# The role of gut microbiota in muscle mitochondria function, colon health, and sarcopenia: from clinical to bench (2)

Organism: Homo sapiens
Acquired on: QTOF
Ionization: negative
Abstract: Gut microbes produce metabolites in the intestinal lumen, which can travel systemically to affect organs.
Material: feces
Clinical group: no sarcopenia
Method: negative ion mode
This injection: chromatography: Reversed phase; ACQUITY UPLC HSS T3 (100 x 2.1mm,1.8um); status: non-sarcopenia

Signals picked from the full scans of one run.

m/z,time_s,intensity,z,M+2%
363.941,362,3.6e2,-,-
211.134,363,1.1e3,-,-
354.009,363,7.1e2,-,-
251.127,363,7.0e2,-,-
167.144,363,5.7e2,-,-
389.985,363,4.9e2,-,-
343.211,363,4.2e2,-,-
243.161,363,3.7e2,-,-
356.006,363,5.1e2,-,-
391.982,363,4.4e2,-,-
448.305,364,6.8e2,-,-
573.230,365,1.1e3,-,-
541.239,365,6.8e2,-,-
579.186,365,4.9e2,-,-
544.215,365,1.1e3,-,-
517.196,365,6.6e2,-,-
439.268,365,3.8e2,-,-
188.137,366,6.9e2,-,-
160.810,366,3.3e2,-,-
241.793,366,2.6e2,-,-
471.286,367,9.1e2,-,-
257.082,367,4.5e2,-,-
341.195,367,3.3e2,-,-
981.016,367,3.0e2,-,-
443.256,368,1.1e3,-,-
470.274,368,4.4e2,-,-
445.253,368,3.6e2,-,-
103.977,368,3.2e2,-,-
172.884,368,2.7e2,-,-
373.167,368,2.7e2,-,-
375.184,369,1.1e3,-,-
119.947,369,4.3e2,-,-
520.327,369,3.3e2,-,-
256.822,370,3.9e2,-,-
253.826,370,2.9e2,-,-
275.185,370,2.7e2,-,-
220.846,370,4.9e2,-,-
194.956,370,3.9e2,-,-
224.826,371,4.9e2,-,-
415.177,371,4.4e2,-,-
367.221,371,2.6e2,-,-
471.241,372,6.1e2,-,-
394.244,372,4.1e2,-,-
243.160,372,3.8e2,-,-
441.284,372,2.9e2,-,-
405.263,372,2.5e2,-,-
578.222,373,7.0e2,-,-
299.186,373,1.0e3,-,-
429.240,374,4.4e2,-,-
393.265,374,8.9e2,-,-
462.998,374,5.4e2,-,-
249.015,374,4.3e2,-,-
204.030,374,3.5e2,-,-
159.045,374,3.4e2,-,-
300.160,375,1.3e3,-,-
363.155,375,9.6e2,-,-
336.136,375,7.3e2,-,-
461.000,375,5.1e2,-,-
593.332,375,3.9e2,-,-
298.144,375,3.3e2,-,-
407.210,375,3.2e2,-,-
258.819,376,3.9e2,-,-
981.015,376,2.7e2,-,-
195.933,377,8.1e2,-,-
520.908,377,3.3e2,-,-
218.006,377,3.8e2,-,-
143.991,377,3.2e2,-,-
183.103,378,7.1e2,-,-
173.013,378,4.8e2,-,-
316.134,378,3.6e2,-,-
327.127,378,2.7e2,-,-
341.196,378,6.7e2,-,-
139.113,378,4.5e2,-,-
119.037,378,3.3e2,-,-
270.974,378,2.6e2,-,-
201.802,379,7.9e2,-,-
329.233,380,8.3e2,-,-
477.284,380,3.5e2,-,-
192.958,380,9.7e2,-,-
524.338,383,4.3e2,-,-
158.847,383,3.2e2,-,-
194.956,383,3.9e2,-,-
141.128,384,9.2e2,-,-
114.935,384,2.6e2,-,-
377.197,384,3.3e2,-,-
166.865,384,3.1e2,-,-
327.217,385,1.0e3,-,-
203.832,385,4.5e2,-,-
407.279,385,4.0e2,-,-
241.144,385,4.0e2,-,-
177.845,385,3.7e2,-,-
407.209,387,3.8e2,-,-
193.815,387,4.8e2,-,-
256.821,387,3.5e2,-,-
407.173,388,3.0e2,-,-
270.974,388,2.8e2,-,-
373.168,388,5.9e2,-,-
375.184,389,9.3e2,-,-
485.303,389,3.9e2,-,-
509.347,389,6.7e2,-,-
